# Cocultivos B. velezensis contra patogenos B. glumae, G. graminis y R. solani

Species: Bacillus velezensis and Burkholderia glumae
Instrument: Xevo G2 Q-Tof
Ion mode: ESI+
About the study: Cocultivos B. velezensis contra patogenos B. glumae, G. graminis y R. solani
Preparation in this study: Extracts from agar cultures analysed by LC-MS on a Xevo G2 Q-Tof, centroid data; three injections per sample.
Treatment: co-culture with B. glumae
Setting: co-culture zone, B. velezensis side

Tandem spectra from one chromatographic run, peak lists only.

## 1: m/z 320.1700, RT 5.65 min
Product m/z	I
170.1003	999
171.1080	892
172.1154	314
156.0862	293
157.0913	261
91.0567	247
184.1161	159
103.0569	154
182.1010	119
228.1088	85
79.0585	72
229.1134	71
129.0753	66
259.1376	65

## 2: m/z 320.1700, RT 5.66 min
Product m/z	I
170.0993	999
171.1084	557
172.1140	242
79.0531	180
157.0916	156
156.0847	150
91.0574	142
103.0583	125
184.1177	114
107.0512	84
228.1065	76
128.0663	72
168.0830	70
274.1637	64

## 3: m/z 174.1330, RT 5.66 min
Product m/z	I
144.0837	999
91.0575	967
117.0613	951
118.0683	764
130.0687	644
115.0565	398
158.1007	383
143.0759	368
131.0751	324
106.0685	254
168.0833	221
132.0850	189
93.0618	183
119.0747	176

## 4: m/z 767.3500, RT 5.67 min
Product m/z	I
767.3506	999
136.0609	18
389.1556	14
765.4684	12
658.0630	12
186.0924	12
463.2599	11
200.1047	11
573.6366	10
315.1724	10
155.0671	9
391.1932	8
595.5162	8
420.2480	7

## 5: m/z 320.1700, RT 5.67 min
Product m/z	I
171.1072	999
170.1009	933
156.0860	334
172.1154	290
103.0571	260
157.0918	240
91.0565	198
184.1167	185
182.0971	112
105.0724	104
228.1048	92
183.1063	85
210.0943	72
77.0408	71

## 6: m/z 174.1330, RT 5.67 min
Product m/z	I
91.0571	999
144.0844	964
117.0611	943
118.0683	770
130.0685	635
158.1003	419
115.0565	341
143.0767	271
131.0749	235
132.0838	232
106.0685	189
145.0894	168
93.0604	155
119.0735	148

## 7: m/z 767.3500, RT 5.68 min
Product m/z	I
767.3530	999
765.4201	49
763.5579	36
142.0660	26
332.1830	26
215.0995	24
170.1037	22
570.3373	22
435.2197	18
199.1011	18
215.1228	18
213.1114	18
331.1787	18
287.1453	17

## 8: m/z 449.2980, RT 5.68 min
Product m/z	I
449.2948	999
331.2227	134
315.1897	81
158.1000	41
174.1325	31
337.1700	27
332.2276	26
316.1966	25
111.0446	24
215.0942	19
156.0787	14
127.0394	13
199.0986	12
301.1758	12

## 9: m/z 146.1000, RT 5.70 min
Product m/z	I
130.0690	999
117.0617	968
91.0572	883
115.0564	657
127.0568	430
116.0559	430
118.0706	422
88.0352	361
93.0607	361
102.0442	345
141.0728	325
103.0560	292
89.0401	290
131.0751	279

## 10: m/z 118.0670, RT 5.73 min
Product m/z	I
91.0563	999
89.0411	787
90.0481	371
118.0677	277
77.0419	186
65.0410	78
75.0268	58
87.0269	54
84.0258	53
66.0439	47
91.1289	34
92.0616	33
82.0339	33
62.0040	30

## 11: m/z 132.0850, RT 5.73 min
Product m/z	I
117.0600	999
89.0417	353
90.0477	180
77.0414	167
130.0683	156
118.0647	148
93.0625	123
106.0700	121
115.0542	100
91.0607	89
132.0838	75
105.0727	73
103.0564	66
92.0284	60

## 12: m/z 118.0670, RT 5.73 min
Product m/z	I
89.0419	999
91.0565	955
90.0476	452
118.0687	284
77.0408	169
92.0626	90
65.0422	55
73.0094	53
101.0384	38
78.0325	35
110.0235	33

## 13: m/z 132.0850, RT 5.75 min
Product m/z	I
117.0601	999
90.0501	336
89.0413	330
115.0583	164
106.0677	151
91.0556	133
77.0408	131
118.0674	125
93.0602	114
130.0675	96
132.0836	86
104.0595	60
98.0214	54
103.0581	50

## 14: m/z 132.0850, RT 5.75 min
Product m/z	I
117.0603	999
89.0420	490
90.0490	396
77.0402	298
118.0663	237
130.0706	202
91.0586	196
93.0605	125
106.0677	123
132.0855	104
103.0573	100
116.0541	95
119.0762	80
79.0582	70

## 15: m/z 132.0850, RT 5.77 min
Product m/z	I
117.0611	999
89.0411	551
90.0478	360
130.0675	336
106.0678	247
118.0652	178
77.0406	146
93.0582	110
115.0561	107
119.0702	106
91.0572	89
103.0562	88
114.0444	75
132.0823	71

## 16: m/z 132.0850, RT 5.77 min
Product m/z	I
117.0602	999
89.0415	278
90.0488	275
130.0699	201
118.0663	171
77.0418	162
91.0581	155
106.0690	102
115.0570	85
103.0548	85
119.0760	84
102.0485	81
132.0823	73
116.0585	70

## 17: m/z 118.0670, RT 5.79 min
Product m/z	I
91.0578	999
89.0420	807
90.0502	519
77.0431	237
118.0684	219
88.0340	122
73.0111	111
114.0415	59
78.0406	58
62.0166	51
116.0511	49

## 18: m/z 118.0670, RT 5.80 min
Product m/z	I
91.0601	999
89.0428	902
90.0447	553
75.0265	204
91.0383	109
63.0246	107
112.0243	95
76.0299	78
93.0297	69
94.0305	69
106.0315	64
114.0450	57
93.0568	55
79.0566	52

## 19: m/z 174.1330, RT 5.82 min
Product m/z	I
117.0609	999
144.0844	904
91.0574	883
118.0676	700
130.0681	639
158.1006	549
115.0567	303
143.0770	272
131.0744	265
132.0833	205
93.0605	202
106.0689	197
145.0905	169
119.0741	160

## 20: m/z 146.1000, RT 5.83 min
Product m/z	I
64.9298	999
62.9319	681
103.9580	428
91.0547	258
117.0774	256
105.9564	197
118.0643	173
114.0422	154
117.0567	122
103.0581	116
130.0721	114
116.0737	104
119.0764	91
128.0607	84

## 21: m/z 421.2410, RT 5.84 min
Product m/z	I
146.9855	999
221.0586	345
321.1558	156
141.0934	93
334.8907	80
83.0899	69
120.9696	55
241.1880	55
203.0444	50
147.0218	46
308.3261	46
120.0845	45
136.0201	42
347.8189	41

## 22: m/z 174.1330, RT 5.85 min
Product m/z	I
144.0840	999
91.0573	890
130.0687	707
117.0607	693
118.0683	583
158.1004	434
131.0743	312
115.0563	306
143.0778	243
132.0843	209
145.0904	172
106.0681	163
77.0412	143
93.0614	135

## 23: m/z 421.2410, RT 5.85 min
Product m/z	I
146.9856	999
221.0593	488
120.9604	294
321.1492	285
141.0913	169
368.3237	158
421.2420	143
247.0773	55
181.9939	48
204.0532	48
148.1205	45
322.1468	45
170.0014	41
217.1357	38

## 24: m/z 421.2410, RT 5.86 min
Product m/z	I
146.9853	999
321.1488	572
221.0567	526
322.1509	85
141.0934	75
203.0515	62
120.9690	45
347.8250	43
373.2861	37

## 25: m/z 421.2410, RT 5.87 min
Product m/z	I
146.9869	999
221.0601	477
321.1501	350
421.2431	93
203.0466	83
141.0893	34
120.9691	32

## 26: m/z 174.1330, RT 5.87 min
Product m/z	I
144.0842	999
91.0578	951
117.0598	915
130.0686	810
118.0676	764
158.1000	590
131.0757	394
115.0569	358
145.0911	312
143.0769	283
132.0854	234
119.0759	232
93.0591	174
168.0819	160

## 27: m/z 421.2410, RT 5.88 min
Product m/z	I
146.9854	999
221.0597	564
321.1501	522
203.0467	162
141.0881	157
421.2385	102
322.1512	39
222.0616	32

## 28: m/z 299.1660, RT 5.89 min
Product m/z	I
184.0796	999
115.0592	220
182.1205	201
183.0761	189
194.0991	189
185.0797	174
285.1477	152
167.0858	140
170.0645	140
130.9447	135
137.0773	135
130.0748	133
166.0612	133
134.0142	109

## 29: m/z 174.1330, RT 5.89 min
Product m/z	I
144.0845	999
91.0579	837
118.0680	625
117.0610	609
130.0700	555
158.1002	511
115.0576	474
131.0772	288
143.0778	230
132.0841	211
119.0713	161
77.0419	151
106.0687	147
110.0522	128

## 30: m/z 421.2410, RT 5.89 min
Product m/z	I
146.9855	999
221.0602	342
321.1484	301
141.0945	110
322.1518	103
421.2354	81
207.9883	49
203.0450	47
174.1396	33
256.1191	31

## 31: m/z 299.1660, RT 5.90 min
Product m/z	I
184.0814	999
183.1030	204
154.0770	164
115.0575	145
141.0724	141
185.0810	136
129.0767	128
158.0517	121
170.0750	119
199.1436	115
194.1009	95
239.1251	95
153.0712	91
198.1304	91

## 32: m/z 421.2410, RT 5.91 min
Product m/z	I
146.9851	999
221.0574	542
321.1503	366
421.2382	230
322.1475	131
203.0473	96
229.9209	64
330.8250	61
136.0217	48
162.9435	44
184.1187	35
141.0844	34
222.0674	34
158.1019	32

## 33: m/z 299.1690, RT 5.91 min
Product m/z	I
184.0775	999
141.0708	320
115.0595	307
169.0848	275
196.0824	220
129.0693	171
185.0788	169
185.1256	149
210.1230	149
168.0850	130
127.0595	128
198.1335	126
155.0905	110
96.9505	102

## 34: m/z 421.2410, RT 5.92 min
Product m/z	I
146.9855	999
221.0624	462
141.0918	279
321.1492	215
203.0441	151
174.1284	86
120.9712	82
148.9876	77
421.2408	77
95.9707	41
199.1180	41
344.6575	41
146.0863	40
160.0764	37

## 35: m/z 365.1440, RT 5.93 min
Product m/z	I
233.9534	999
168.0785	759
240.0190	679
235.9442	573
249.9552	515
163.0005	366
128.0703	313
234.9492	308
310.9581	297
260.9597	292
107.0536	286
247.9530	270
358.2379	270
238.0276	265

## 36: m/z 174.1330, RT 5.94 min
Product m/z	I
91.0572	999
144.0845	925
130.0686	754
117.0603	721
115.0562	494
158.0995	468
118.0672	438
127.0605	225
143.0787	216
132.0831	213
131.0775	207
142.0733	167
77.0406	158
145.0888	149

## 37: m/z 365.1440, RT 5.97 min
Product m/z	I
257.0218	999
175.1111	532
129.0706	435
184.1212	427
174.1302	370
133.0655	354
144.0853	354
205.8919	346
301.1745	346
233.9567	298
143.0788	274
183.0758	274
238.0246	266
240.0976	266

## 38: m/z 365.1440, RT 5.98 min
Product m/z	I
365.1436	999
105.0338	692
143.0849	438
154.0588	398
105.0743	392
266.1545	385
174.1346	340
265.0863	340
157.1040	307
269.8447	287
188.0222	268
213.1128	255
91.0615	215
212.1535	215

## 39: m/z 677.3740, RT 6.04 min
Product m/z	I
677.3737	999
183.1035	34
199.0856	32
174.1345	32
96.0443	24
424.2209	20
402.2352	16
155.0842	15
136.0600	14
664.5590	13
155.0645	13
186.0898	12
331.1853	12
243.1337	12

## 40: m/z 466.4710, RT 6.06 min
Product m/z	I
448.4681	999
449.4611	443
418.4476	364
95.0881	158
110.0563	145
100.0787	143
112.0789	141
277.1735	139
70.0322	114
430.4571	114
81.0692	109
142.1255	101
96.0837	95
91.0613	93

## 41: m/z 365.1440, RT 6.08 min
Product m/z	I
118.0615	999
105.0395	919
173.1301	822
191.0404	535
215.9970	454
208.1419	394
171.1154	363
77.0376	353
210.1202	353
123.0217	343
148.0246	333
303.1437	333
148.1163	323
319.2115	323

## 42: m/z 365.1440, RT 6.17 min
Product m/z	I
176.9710	999
91.0569	529
205.0936	509
223.0762	509
105.0723	385
189.0996	350
303.0032	350
135.0755	330
179.9780	285
133.1107	265
77.0412	255
165.0773	250
144.0852	240
158.0997	235

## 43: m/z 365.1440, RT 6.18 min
Product m/z	I
91.0543	999
194.0703	585
195.1333	398
79.0589	373
167.0876	364
139.0378	310
227.0130	310
216.9282	290
129.0742	280
141.0719	280
143.0920	275
154.0819	275
181.1047	275
138.1014	265

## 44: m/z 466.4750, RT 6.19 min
Product m/z	I
448.4622	999
148.1162	879
213.9699	739
81.0574	520
112.0826	506
157.0843	480
84.0902	466
347.8188	420
152.1485	386
94.0675	380
67.0600	313
226.2566	306
265.1758	306
69.0727	300

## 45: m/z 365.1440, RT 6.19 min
Product m/z	I
105.0365	999
91.0527	708
223.0897	575
167.0835	566
155.0990	450
205.8858	450
134.0644	425
164.9873	425
243.0240	416
166.0768	391
211.0976	391
106.0793	383
274.0023	383
149.1408	375

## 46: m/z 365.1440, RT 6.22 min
Product m/z	I
81.0657	999
91.0615	799
105.0361	725
105.0696	577
338.0742	533
167.0876	474
117.0718	414
141.0773	407
263.9720	400
77.0436	377
273.9958	370
145.1073	363
179.1172	340
119.0567	281

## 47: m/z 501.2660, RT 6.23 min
Product m/z	I
163.0371	999
397.1933	812
381.1776	628
110.0815	564
305.1447	530
425.7964	478
199.1000	449
171.0674	421
142.0643	400
291.1439	385
233.1042	364
301.1941	328
396.1948	328
112.0503	321

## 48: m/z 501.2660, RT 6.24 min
Product m/z	I
501.2666	999
138.1290	102
397.1986	101
112.0527	91
305.1342	82
171.0661	79
136.0701	58
149.0238	56
127.0432	54
68.0264	53
98.0329	45
260.7397	43
290.2216	38
269.2260	37

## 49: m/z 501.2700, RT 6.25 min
Product m/z	I
501.2675	999
396.1976	103
111.0476	70
171.0665	70
127.0393	64
305.1422	63
171.0473	62
173.0787	61
142.0604	45
174.1364	43
172.1248	40
381.1735	40
303.1682	38
407.7451	35

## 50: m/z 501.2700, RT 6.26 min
Product m/z	I
501.2695	999
397.2127	103
395.1740	99
171.0687	95
174.1290	90
127.0388	85
158.0948	73
271.0767	62
321.1846	58
112.0536	51
164.0260	39
298.0712	39
125.0238	38
159.1233	38

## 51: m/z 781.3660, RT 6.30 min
Product m/z	I
781.3661	999
184.0792	105
708.3269	33
364.2026	18
86.1005	13
650.2897	12
331.0166	11
183.1029	10
518.3517	10
338.3524	9
111.0587	8
399.3022	8
429.1557	8
697.1339	7

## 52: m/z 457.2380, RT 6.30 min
Product m/z	I
457.2368	999
174.1300	376
241.1017	366
352.1692	366
128.0388	337
116.0598	228
311.1108	203
262.0282	199
337.1219	188
302.1642	181
97.0976	174
136.0592	166
215.1583	166
324.1503	166

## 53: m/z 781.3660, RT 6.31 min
Product m/z	I
781.3619	999
184.0790	154
252.1634	22
636.2722	21
708.3266	13
86.0970	11
132.0865	9
203.1010	7
270.2503	7
382.1652	7
204.0318	7
418.1485	7
443.8991	6
651.2945	6

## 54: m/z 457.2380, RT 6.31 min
Product m/z	I
457.2316	999
277.1140	371
174.1233	368
263.0977	321
197.9411	249
211.0918	237
174.1408	214
300.1598	165
203.0144	157
258.1046	126
105.0692	119
184.1200	115
270.1639	115
335.2656	115

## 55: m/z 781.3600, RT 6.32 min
Product m/z	I
781.3636	999
184.0757	149
774.4529	30
721.3250	20
635.2539	20
86.1045	19
469.3000	15
174.1203	15
480.3534	15
649.3037	14
630.9730	14
182.1293	13
198.1297	11
302.1078	11

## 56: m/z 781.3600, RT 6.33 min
Product m/z	I
781.3668	999
184.0803	287
125.0027	36
242.0434	33
432.1476	26
86.0955	25
607.3702	24
470.2440	24
520.1430	21
650.2719	20
673.4679	20
345.2508	18
400.0938	17
598.2726	17

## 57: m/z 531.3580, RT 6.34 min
Product m/z	I
531.3553	999
136.0643	166
488.6992	36
346.1031	23
235.1484	20
244.9014	20
136.1236	18
472.3824	17
263.1531	16
119.1576	16
137.1060	15
136.0309	14
341.8549	13
343.2530	13

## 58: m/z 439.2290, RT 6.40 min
Product m/z	I
439.2273	999
347.8192	243
327.0955	225
182.9888	194
367.1313	177
319.1916	94
334.8343	62
142.0645	59
173.0680	56
350.3077	43
97.1003	40
399.3234	40
117.0744	37
280.7067	37

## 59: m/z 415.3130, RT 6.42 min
Product m/z	I
415.3102	999
186.1033	140
132.0798	110
356.9742	79
228.9198	69
167.0844	62
204.1444	52
225.1246	52
385.2034	52
291.2085	51
246.0669	49
331.2315	49
108.0812	47
199.9546	47

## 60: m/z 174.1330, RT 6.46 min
Product m/z	I
144.0856	999
91.0573	481
117.0601	445
130.0591	420
93.0650	300
158.1029	280
131.0761	211
130.0735	194
130.0659	190
106.0680	182
77.0432	140
144.1022	134
127.0528	114
119.0696	110

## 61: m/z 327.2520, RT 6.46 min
Product m/z	I
209.8801	999
227.8911	346
210.8766	257
144.0815	138
296.1395	101
211.8744	96
119.0008	71
195.1141	71
131.0767	66
301.1625	66
260.1065	63
118.0759	59
208.1202	59
161.0861	53

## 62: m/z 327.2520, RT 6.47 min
Product m/z	I
209.8772	999
227.8891	412
106.0540	111
196.1122	101
228.8942	81
210.8766	78
198.0913	66
192.8758	60
105.0687	54
211.8790	41
198.9398	40
143.0765	37
207.8928	33
107.0539	31

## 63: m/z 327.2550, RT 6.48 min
Product m/z	I
209.8795	999
227.8873	384
120.0718	145
171.1047	114
91.0579	67
141.0764	67
210.8850	67
228.8914	66
121.0160	65
173.1393	65
182.0981	65
83.0890	63
116.0575	63
301.1793	57

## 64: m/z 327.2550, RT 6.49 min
Product m/z	I
209.8776	999
210.8768	184
227.8877	156
163.0889	75
245.9036	75
131.0850	64
211.8735	63
227.8998	52
118.0680	52
182.1017	52
315.1475	45
165.9815	37
95.0922	35
198.1231	33

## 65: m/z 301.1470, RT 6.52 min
Product m/z	I
165.9830	999
166.9851	238
108.0067	171
167.9758	75
138.9734	74
103.0572	72
122.0137	50
123.0185	47
135.0189	42
170.0993	39
289.1348	37
220.8782	36
91.0616	33
174.1343	33

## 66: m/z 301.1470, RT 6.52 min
Product m/z	I
165.9830	999
166.9893	337
122.0088	188
108.0057	170
138.9690	164
224.0401	79
132.9967	78
167.9795	68
109.0079	63
123.0162	53
267.0113	46
135.0239	45
168.9862	42
139.9812	37

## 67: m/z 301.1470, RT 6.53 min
Product m/z	I
165.9822	999
166.9888	246
108.0051	205
122.0089	166
167.9788	112
138.9715	87
102.0365	73
135.0221	64
268.0183	38
104.0486	30
164.9778	30

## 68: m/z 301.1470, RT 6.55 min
Product m/z	I
165.9813	999
166.9889	355
122.0087	152
108.0059	137
138.9722	82
167.9790	65
267.0052	59
268.0156	45
133.0038	36

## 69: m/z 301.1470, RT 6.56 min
Product m/z	I
165.9825	999
108.0059	205
122.0097	181
166.9880	156
102.0384	88
135.0188	65
133.0004	55
224.0444	51
138.9710	50
167.9787	41
225.0517	30

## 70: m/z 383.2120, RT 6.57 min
Product m/z	I
207.0626	999
254.0678	989
383.2122	930
81.0730	598
184.1161	578
141.9762	500
327.1625	490
112.0806	411
262.1440	411
120.0866	401
193.1488	392
174.1282	304
256.0695	304
214.1646	294

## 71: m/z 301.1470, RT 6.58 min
Product m/z	I
165.9817	999
166.9880	311
122.0099	208
108.0066	139
167.9813	87
102.0376	79
138.9709	73
135.0151	57
269.0291	46
224.0441	41
123.0153	35

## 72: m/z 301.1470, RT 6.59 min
Product m/z	I
165.9820	999
166.9881	308
122.0094	202
108.0057	133
138.9707	117
167.9830	71
123.0120	55
133.0006	43
224.0483	39
109.0100	32
266.0125	32
275.8674	31

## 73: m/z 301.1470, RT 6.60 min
Product m/z	I
165.9819	999
166.9881	293
122.0094	167
108.0069	144
102.0367	91
268.0157	67
167.9834	66
275.1165	63
224.0489	58
123.0231	55
105.0745	51
91.0611	47
183.9799	42
90.0388	39

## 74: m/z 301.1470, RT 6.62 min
Product m/z	I
165.9812	999
108.0079	464
166.9896	257
260.1395	238
225.0388	175
122.0093	134
289.1364	117
138.9681	114
167.9781	103
228.9239	92
275.1173	67
228.9096	62
135.0136	60
270.0217	59

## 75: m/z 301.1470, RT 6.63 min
Product m/z	I
165.9817	999
275.1250	353
108.0065	205
166.9896	172
183.1004	132
102.0388	123
138.9733	115
260.1337	112
295.0948	88
122.0048	86
198.1193	81
224.0504	78
122.0166	74
153.0739	69

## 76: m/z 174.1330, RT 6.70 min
Product m/z	I
144.0858	999
117.0619	375
103.0565	340
118.0668	313
130.0701	305
91.0602	264
77.0435	256
106.0676	244
158.1033	235
79.0564	211
131.0710	207
127.0588	164
159.1026	145
115.0577	131

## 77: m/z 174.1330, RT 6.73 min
Product m/z	I
144.0856	999
130.0700	549
117.0604	489
91.0561	301
115.0588	250
158.1000	192
127.0603	181
106.0648	146
90.0507	112
131.0720	101
77.0427	99
89.0425	96
118.0625	93
107.0514	70

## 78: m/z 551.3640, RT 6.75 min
Product m/z	I
551.3649	999
465.2515	114
199.1004	38
466.2516	35
227.1303	20
156.0783	19
215.0926	19
303.1387	19
186.0868	17
127.0428	16
111.0429	14
217.1638	14
475.1025	12
287.1485	11

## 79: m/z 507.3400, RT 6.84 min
Product m/z	I
507.3386	999
421.2291	101
112.0514	38
215.0976	34
155.0732	34
422.2252	30
171.0632	29
243.1245	24
142.0643	20
368.2561	18
247.1081	16
407.7967	13
139.0762	12
214.1131	12

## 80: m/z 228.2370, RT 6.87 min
Product m/z	I
228.2399	999
100.0784	219
72.0490	182
132.0847	119
116.1112	105
214.1279	96
115.0578	90
170.1020	82
75.0210	69
158.1005	63
212.9566	59
118.0700	56
91.0608	52
141.0677	52

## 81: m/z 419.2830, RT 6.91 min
Product m/z	I
419.2851	999
91.0564	889
92.0608	95
256.0223	77
184.9528	76
293.1412	70
333.1814	49
142.0607	36
121.0113	31
334.1758	31
158.1016	29
181.1098	27

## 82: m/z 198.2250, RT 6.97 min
Product m/z	I
138.9548	999
130.0684	256
156.9660	193
139.9553	134
78.9876	88
128.0638	85
171.1829	80
91.0558	73
184.1165	73
157.0913	70
120.9446	67
144.0804	64
146.1011	45
174.0769	43

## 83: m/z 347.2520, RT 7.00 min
Product m/z	I
174.1319	999
132.0844	303
144.0846	135
158.1005	129
175.1348	108
159.1072	89
347.2541	87
118.0679	85
145.0916	73
317.2064	71
134.0996	34
146.0989	32

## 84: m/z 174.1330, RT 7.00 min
Product m/z	I
144.0842	999
130.0682	527
117.0619	489
158.0993	443
143.0759	224
118.0680	218
91.0576	192
132.0848	172
115.0563	150
145.0890	140
127.0575	103
159.1049	95
131.0747	94
103.0578	78

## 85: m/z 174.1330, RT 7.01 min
Product m/z	I
144.0840	999
130.0687	559
117.0611	460
158.1003	438
91.0573	365
118.0673	278
145.0907	184
132.0839	181
143.0764	179
115.0566	156
131.0739	130
77.0416	118
106.0687	107
159.1062	102

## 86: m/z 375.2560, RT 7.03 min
Product m/z	I
375.2586	999
120.0888	88
134.0980	88
288.1608	80
158.1120	66
338.6989	66
291.1521	64
188.1071	60
167.9930	58
181.0922	58
253.1716	58
132.0925	56
227.0223	56
144.0826	54

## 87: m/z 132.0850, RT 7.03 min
Product m/z	I
117.0594	999
90.0487	527
89.0413	444
130.0687	327
132.0823	285
77.0399	170
103.0623	139
91.0575	127
105.0736	119
118.0669	101
104.1016	59
92.0582	38
95.9619	37
119.0366	37

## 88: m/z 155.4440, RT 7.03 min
Product m/z	I
115.0572	999
143.0772	817
91.0568	310
144.0794	203
116.0642	193
142.0715	179
128.0603	166
117.0652	154
89.0424	138
127.0593	121
104.0513	110
141.0713	98
140.0540	93
72.9386	87

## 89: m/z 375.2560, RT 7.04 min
Product m/z	I
375.2523	999
355.2179	120
208.1753	118
134.0988	116
132.0848	101
174.1297	101
95.0911	93
182.1083	91
142.0698	87
111.0474	80
147.0599	61
149.0333	59
228.0117	59
209.9884	57

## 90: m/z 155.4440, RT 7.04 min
Product m/z	I
115.0572	999
143.0775	979
91.0585	277
127.0572	153
142.0670	153
117.0683	153
141.0755	149
116.0526	135
90.0465	110
128.0541	104
116.0660	91
130.0647	73
118.0698	57
129.0715	56

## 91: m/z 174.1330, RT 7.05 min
Product m/z	I
144.0840	999
130.0684	564
117.0610	484
158.0999	437
143.0760	245
91.0576	216
118.0677	202
115.0575	171
132.0837	166
145.0894	148
131.0741	115
159.1067	101
127.0573	95
106.0685	76
